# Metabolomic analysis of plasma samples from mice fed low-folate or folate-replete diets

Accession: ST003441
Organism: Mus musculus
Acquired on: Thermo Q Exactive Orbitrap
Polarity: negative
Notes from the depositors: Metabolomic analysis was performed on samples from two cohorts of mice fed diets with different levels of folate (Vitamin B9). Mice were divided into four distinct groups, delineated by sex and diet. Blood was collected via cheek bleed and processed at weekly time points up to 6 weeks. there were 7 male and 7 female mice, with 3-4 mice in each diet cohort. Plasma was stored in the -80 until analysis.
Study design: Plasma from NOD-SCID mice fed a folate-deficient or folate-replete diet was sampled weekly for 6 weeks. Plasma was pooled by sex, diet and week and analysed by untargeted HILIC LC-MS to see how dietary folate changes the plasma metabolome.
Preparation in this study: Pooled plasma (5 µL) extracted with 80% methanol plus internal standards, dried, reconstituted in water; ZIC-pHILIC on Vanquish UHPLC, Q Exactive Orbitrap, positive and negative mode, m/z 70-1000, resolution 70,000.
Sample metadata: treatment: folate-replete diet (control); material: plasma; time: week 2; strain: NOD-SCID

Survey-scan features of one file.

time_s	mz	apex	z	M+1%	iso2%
127	297.208	6.4e5	1	15	-
128	129.092	1.6e7	1	8	-
128	514.285	3.4e6	1	27	4
128	187.007	1.5e6	1	8	-
128	295.192	1.0e6	1	18	-
128	159.103	6.1e5	-	-	-
129	228.161	2.3e6	1	11	-
129	171.103	2.2e6	1	10	-
129	141.092	1.3e6	-	-	-
129	285.208	8.9e5	1	23	-
129	319.123	8.6e5	1	14	-
129	249.186	4.8e5	-	-	-
129	142.100	4.7e5	-	-	-
130	283.192	2.4e6	1	19	-
130	281.176	2.4e6	1	22	-
130	269.176	1.8e6	1	14	-
130	237.125	1.5e6	1	10	5
130	293.176	9.6e5	-	-	-
130	303.128	8.4e5	-	-	-
130	378.242	6.8e5	1	22	-
130	297.171	6.1e5	-	-	-
130	237.186	5.6e5	-	-	-
130	365.234	5.2e5	-	-	-
130	377.271	5.0e5	1	22	-
130	185.028	5.0e5	-	-	-
132	129.056	1.6e7	1	7	1
132	115.077	1.4e7	1	6	-
132	300.182	5.6e6	1	15	-
132	407.281	4.1e6	1	25	4
132	241.145	3.0e6	1	13	-
132	257.176	2.4e6	1	12	-
132	267.161	1.7e6	1	17	-
132	172.098	1.2e6	-	-	-
132	255.161	1.1e6	-	-	-
132	309.102	1.0e6	1	10	-
132	223.171	9.6e5	-	-	-
132	293.107	7.6e5	-	-	-
132	214.145	7.3e5	-	-	-
132	298.167	6.9e5	-	-	-
132	128.085	6.8e5	-	-	-
132	443.157	4.8e5	-	-	-
133	216.088	1.2e7	1	10	-
133	170.046	5.2e6	1	7	-
133	128.036	3.2e6	1	6	-
133	236.093	5.5e5	-	-	-
134	206.083	2.3e6	1	12	-
134	321.148	6.1e5	-	-	-
136	295.131	4.8e5	1	15	-
142	213.964	7.7e5	-	-	-
148	172.992	2.4e7	1	7	4
154	91.022	2.2e6	1	3	4
161	192.067	3.4e6	1	12	-
162	253.018	7.7e5	1	11	5
162	131.072	5.1e5	-	-	-
168	156.031	1.0e6	-	-	-
169	115.040	3.3e6	1	6	1
169	202.073	1.9e6	1	9	1
170	94.981	3.5e6	-	-	-
170	166.055	2.7e6	-	-	-
174	101.061	1.2e6	1	5	-
174	188.987	6.6e5	1	7	5
175	121.030	6.1e5	-	-	-
178	94.981	3.2e6	-	-	-
180	166.055	2.8e6	-	-	-
180	125.036	6.0e5	1	6	-
181	178.051	1.8e6	1	9	-
182	190.055	1.1e6	1	8	-
185	121.030	2.8e6	1	7	-
185	217.018	1.5e6	1	8	4
186	166.055	2.9e6	-	-	-
189	245.094	6.8e5	1	15	-
192	203.998	1.2e6	1	6	5
193	117.056	9.6e5	1	6	-
197	132.868	5.0e5	-	-	-
201	166.055	2.9e6	-	-	-
203	124.992	7.8e5	-	-	-
206	94.981	3.6e6	-	-	-
207	202.051	2.9e6	1	13	-
207	124.992	2.5e6	1	2	5
215	94.981	3.6e6	-	-	-
215	166.055	2.9e6	-	-	-
215	183.067	1.6e6	1	11	-
217	87.045	1.1e6	1	4	-
219	166.055	3.0e6	-	-	-
223	137.036	1.8e6	1	7	2
228	227.998	7.2e5	1	10	5
233	172.958	5.4e5	-	-	-
235	261.044	9.8e5	1	11	4
235	279.996	8.0e5	1	9	10
238	94.981	3.8e6	-	-	-
242	204.067	3.1e6	1	12	-
242	79.957	6.9e5	-	-	-
244	212.003	8.3e7	1	9	5
244	446.995	1.1e6	1	16	8
249	179.035	2.2e6	1	11	-
249	121.030	5.5e5	-	-	-
253	222.078	7.6e5	1	11	-
256	146.909	9.1e5	1	3	43
257	103.040	2.0e6	1	4	-
259	166.055	3.1e6	-	-	-
259	87.009	1.7e6	-	-	-
266	87.009	4.3e6	1	3	1
266	128.036	2.1e6	-	-	-
266	214.018	1.0e6	1	9	5
268	87.009	4.5e6	-	-	-
269	94.981	3.8e6	-	-	-
270	166.055	3.1e6	-	-	-
272	128.036	3.0e6	-	-	-
274	174.078	7.1e5	-	-	-
279	128.036	4.6e6	1	5	1
279	174.078	8.1e5	1	8	-
280	218.104	3.2e6	-	-	-
280	110.976	5.3e5	-	-	-
280	348.043	4.8e5	1	12	8
281	112.052	8.2e5	1	5	3
285	164.072	1.2e6	-	-	-
286	174.099	5.2e5	-	-	-
294	165.075	9.5e5	-	-	-
299	111.020	7.5e5	1	4	-
299	147.046	6.4e5	-	-	-
301	164.072	1.5e7	1	10	-
301	166.055	3.1e6	-	-	-
301	82.954	9.1e5	-	-	-
301	408.142	4.9e5	1	24	-
303	147.046	7.3e5	1	9	-
303	173.096	5.2e5	-	-	-
304	174.099	6.8e6	-	-	-
305	338.038	5.7e5	1	12	8
306	166.018	4.6e6	1	4	5
307	245.078	6.1e5	1	11	-
308	181.051	3.4e6	1	10	1
308	166.055	3.1e6	-	-	-
313	196.029	1.6e6	1	6	4
314	172.958	6.7e5	-	-	-
318	94.981	3.8e6	-	-	-
318	166.055	3.3e6	-	-	-
319	172.958	9.3e5	-	-	-
322	91.040	9.3e5	1	4	-
323	103.040	3.2e6	1	4	1
324	172.958	1.1e6	-	-	-
324	154.948	5.6e5	-	-	-
325	130.088	6.7e5	-	-	-
329	130.088	4.6e6	-	-	-
329	89.025	2.0e6	-	-	-
330	166.055	3.3e6	-	-	-
334	132.868	6.4e5	-	-	-
335	160.062	5.1e5	-	-	-
336	139.007	6.0e5	-	-	-
337	89.025	9.5e7	-	-	-
337	170.997	6.1e5	-	-	-
337	223.799	5.3e5	-	-	-
338	94.981	4.0e6	-	-	-
338	166.055	3.7e6	-	-	-
338	114.936	5.5e5	-	-	-
341	348.953	6.4e5	1	22	-
341	271.975	4.9e5	-	-	-
342	130.088	3.0e7	1	7	-
342	90.028	7.2e6	-	-	-
343	137.105	5.4e6	-	-	-
343	187.048	7.6e5	-	-	-
343	287.990	5.2e5	-	-	-
344	89.023	4.3e6	-	-	-
344	89.021	1.5e6	-	-	-
345	270.976	5.2e6	-	-	-
345	288.986	2.0e6	-	-	-
345	269.979	1.2e6	-	-	-
345	221.013	8.8e5	-	-	-
345	89.003	7.2e5	-	-	-
345	192.998	7.1e5	-	-	-
345	187.049	7.1e5	-	-	-
346	115.021	1.0e6	-	-	-
347	89.024	2.1e8	1	0	1
347	187.042	7.1e7	1	7	1
347	186.046	1.8e7	1	2	26
347	90.028	7.3e6	1	1	1
349	87.009	6.5e5	-	-	-
350	89.022	1.5e6	-	-	-
350	115.021	8.2e5	-	-	-
350	89.002	6.7e5	-	-	-
352	201.058	1.2e6	1	10	-
353	89.028	1.0e6	-	-	-
353	89.028	5.0e5	-	-	-
353	205.833	4.8e5	-	-	-
356	103.040	3.2e6	1	4	-
359	89.025	4.5e7	-	-	-
363	91.022	6.4e5	-	-	-
369	130.088	1.7e7	-	-	-
369	89.025	9.1e6	-	-	-
369	166.055	3.2e6	-	-	-
370	137.105	4.6e6	-	-	-
372	267.074	5.8e6	1	11	1
372	135.032	1.2e6	1	5	-
373	148.044	8.0e5	-	-	-
377	132.868	8.6e5	-	-	-
378	196.073	1.1e6	1	11	-
378	154.058	9.8e5	-	-	-
379	119.035	5.1e5	-	-	-
383	302.001	1.3e6	-	-	-
383	134.049	6.2e5	-	-	-
384	128.036	2.7e7	1	0	1
384	148.044	4.1e6	1	16	5
384	154.058	1.7e6	-	-	-
384	129.039	1.5e6	1	3	-
384	155.010	8.9e5	1	6	5
384	111.020	8.1e5	1	8	-
384	354.108	7.0e5	1	19	-
385	414.171	9.0e5	1	22	-
385	139.052	7.2e5	1	8	4
385	885.557	6.2e5	1	53	25
385	407.174	5.1e5	1	29	-
386	203.083	3.7e7	1	13	-
387	377.049	2.5e6	1	17	6
387	429.155	1.6e6	1	24	3
387	132.868	9.5e5	-	-	-
388	116.051	1.0e6	-	-	-
388	170.997	6.1e5	-	-	-
393	225.065	9.7e5	-	-	-
393	139.007	5.7e5	-	-	-
397	172.958	9.5e5	-	-	-
399	94.981	3.8e6	-	-	-
400	187.073	1.0e6	1	8	-
401	144.031	7.5e5	1	5	-
405	119.035	1.2e6	-	-	-
405	164.065	1.1e6	-	-	-
405	146.046	1.0e6	-	-	-
406	166.055	3.3e6	-	-	-
406	126.987	1.1e6	-	-	-
406	303.120	6.8e5	1	15	-
410	146.046	1.2e6	1	6	-
410	203.835	5.6e5	-	-	-
411	124.992	3.3e7	1	2	5
411	163.062	2.3e7	1	7	1
411	327.131	1.9e6	1	12	2
411	223.028	6.9e5	-	-	-
411	185.044	5.3e5	1	10	-
412	119.035	1.7e6	1	5	-
412	93.046	6.3e5	1	4	-
413	137.036	4.8e6	1	6	-
414	189.041	1.3e6	1	8	-
418	153.031	5.7e5	1	8	-
419	243.063	5.8e6	1	10	2
420	166.055	3.5e6	1	7	-
420	146.083	4.9e5	1	7	-
424	154.948	9.4e5	-	-	-
426	172.958	1.9e6	-	-	-
427	205.833	5.7e5	-	-	-
428	293.115	5.0e5	1	17	-
430	151.026	2.0e6	-	-	-
430	259.130	1.3e6	1	12	-
431	196.867	4.8e5	-	-	-
432	166.055	3.6e6	-	-	-
432	139.007	4.8e5	-	-	-
433	116.072	2.0e7	1	5	-
433	122.086	1.5e6	-	-	-
434	132.868	1.1e6	-	-	-
434	134.865	8.0e5	-	-	-
434	194.869	5.4e5	-	-	-
436	151.026	3.2e6	1	6	-
436	191.020	6.0e5	1	7	-
437	129.020	5.6e5	1	7	-
439	152.996	1.0e6	-	-	-
441	94.981	4.0e6	-	-	-
444	173.057	1.2e6	1	6	-
446	152.996	2.4e6	1	3	-
450	114.056	7.1e6	1	6	1
450	120.070	1.6e6	-	-	-
456	187.109	5.8e5	1	11	-
460	179.057	6.0e5	1	22	14
463	180.067	1.9e7	1	10	-
463	190.094	5.4e6	-	-	-
463	354.033	2.5e6	1	13	6
463	383.123	1.8e6	1	21	3
463	202.049	1.0e6	1	10	-
463	393.151	1.0e6	1	11	-
463	391.155	8.0e5	1	15	-
463	287.125	6.7e5	1	13	-
464	105.019	8.0e5	1	3	-
464	364.060	6.9e5	1	10	8
465	168.078	4.8e5	1	9	-
466	149.046	6.0e5	1	6	-
469	212.024	5.3e5	1	5	-
476	94.981	3.9e6	-	-	-
476	166.055	2.9e6	-	-	-
476	219.052	6.9e5	1	8	-
482	277.087	1.4e6	1	11	4
484	135.030	1.5e6	-	-	-
485	166.055	2.9e6	-	-	-
485	313.068	4.8e5	1	14	-
490	172.958	1.6e6	-	-	-
490	167.021	8.9e5	-	-	-
490	154.948	7.7e5	-	-	-
491	94.981	4.0e6	-	-	-
491	173.094	7.6e5	1	6	-
495	135.030	3.8e6	-	-	-
495	164.039	1.2e6	-	-	-
499	245.115	6.4e5	1	13	-
501	189.003	6.2e5	1	5	-
502	167.021	2.9e7	1	6	1
502	335.050	1.0e7	1	10	1
503	169.850	5.7e5	-	-	-
505	135.030	1.4e7	1	4	1
505	165.041	1.8e6	1	5	-
505	245.044	1.3e6	1	7	-
505	222.765	6.5e5	-	-	-
507	123.902	1.3e6	-	-	-
507	239.004	6.3e5	-	-	-
507	125.900	4.9e5	-	-	-
508	323.080	8.3e5	1	12	-
509	279.053	2.0e6	1	9	2
509	78.919	1.3e6	-	-	-
509	278.057	4.9e5	-	-	-
510	178.816	1.5e6	-	-	-
510	176.818	8.7e5	-	-	-
510	180.813	6.9e5	-	-	-
510	214.784	6.8e5	-	-	-
510	168.837	6.8e5	-	-	-
510	270.946	6.6e5	1	7	99
511	167.837	1.3e6	-	-	-
511	216.781	6.6e5	-	-	-
511	136.033	5.5e5	-	-	-
512	169.834	1.7e6	-	-	-
512	78.919	1.5e6	-	-	-
512	171.832	7.8e5	-	-	-
512	252.885	6.7e5	-	-	-
514	134.866	5.5e6	-	-	-
514	226.997	2.7e6	1	7	34
514	80.917	1.7e6	-	-	-
514	136.863	1.6e6	-	-	-
514	254.882	8.1e5	-	-	-
515	170.834	2.0e6	-	-	-
515	172.831	1.0e6	-	-	-
515	174.830	4.8e5	-	-	-
516	157.037	1.6e6	1	5	-
516	258.983	1.1e6	1	6	96
516	96.970	8.6e5	-	-	-
516	650.142	8.1e5	1	42	36
517	208.935	3.5e6	-	-	-
517	210.932	1.5e6	-	-	-
517	312.909	5.9e5	1	33	44
517	330.920	4.9e5	1	28	45
518	286.912	1.2e6	-	-	-
518	232.925	1.1e6	-	-	-
518	92.928	1.0e6	-	-	-
518	80.917	6.5e5	-	-	-
519	361.008	1.9e6	1	15	7
519	288.909	5.5e5	-	-	-
519	360.012	4.9e5	-	-	-
522	92.928	1.4e6	-	-	-
522	246.058	1.3e6	1	7	40
523	318.011	1.6e6	-	-	-
523	282.034	9.7e5	-	-	-
523	128.892	5.9e5	1	17	109
523	196.065	5.5e5	-	-	-
524	319.007	6.6e6	1	16	36
524	283.030	4.2e6	1	5	3
524	96.970	1.7e6	-	-	-
524	280.104	1.2e6	1	11	-
524	94.925	9.0e5	-	-	-
524	471.080	6.8e5	1	24	-
524	507.056	4.7e5	1	40	42
525	98.967	6.5e5	-	-	-
526	250.094	6.4e5	-	-	-
528	215.033	1.5e8	1	7	34
528	308.099	7.9e5	1	14	-
528	129.020	6.3e5	1	9	-
529	89.025	3.2e6	-	-	-
529	168.837	1.4e6	-	-	-
529	113.025	1.3e6	-	-	-
529	128.036	9.3e5	1	7	-
530	132.868	5.4e6	-	-	-
530	167.837	1.1e6	-	-	-
531	71.014	6.2e5	-	-	-
531	306.101	4.7e5	1	13	-
532	118.051	4.5e6	1	5	-
533	292.073	1.3e6	1	9	29
533	323.080	6.8e5	1	12	-
533	123.062	5.2e5	-	-	-
533	197.808	4.9e5	-	-	-
534	166.055	1.4e6	-	-	-
536	242.080	2.0e6	1	8	-
537	154.063	1.4e7	1	6	1
537	366.110	7.2e6	-	-	-
537	368.110	4.0e6	1	23	-
537	171.007	3.1e6	1	5	-
537	318.097	1.4e6	1	13	-
537	197.022	6.7e5	-	-	-
538	165.041	1.9e6	-	-	-
538	256.096	1.1e6	1	10	-
538	387.166	4.8e5	1	15	-
539	163.074	6.4e6	-	-	-
539	383.101	3.9e6	1	13	3
539	130.062	1.6e6	1	4	-
539	310.126	7.2e5	1	15	-
540	195.051	1.2e7	1	6	1
540	88.041	5.3e6	-	-	-
540	166.055	1.7e6	-	-	-
540	71.014	9.5e5	-	-	-
540	382.105	9.2e5	-	-	-
541	130.051	6.0e5	-	-	-
543	165.041	3.7e6	1	5	-
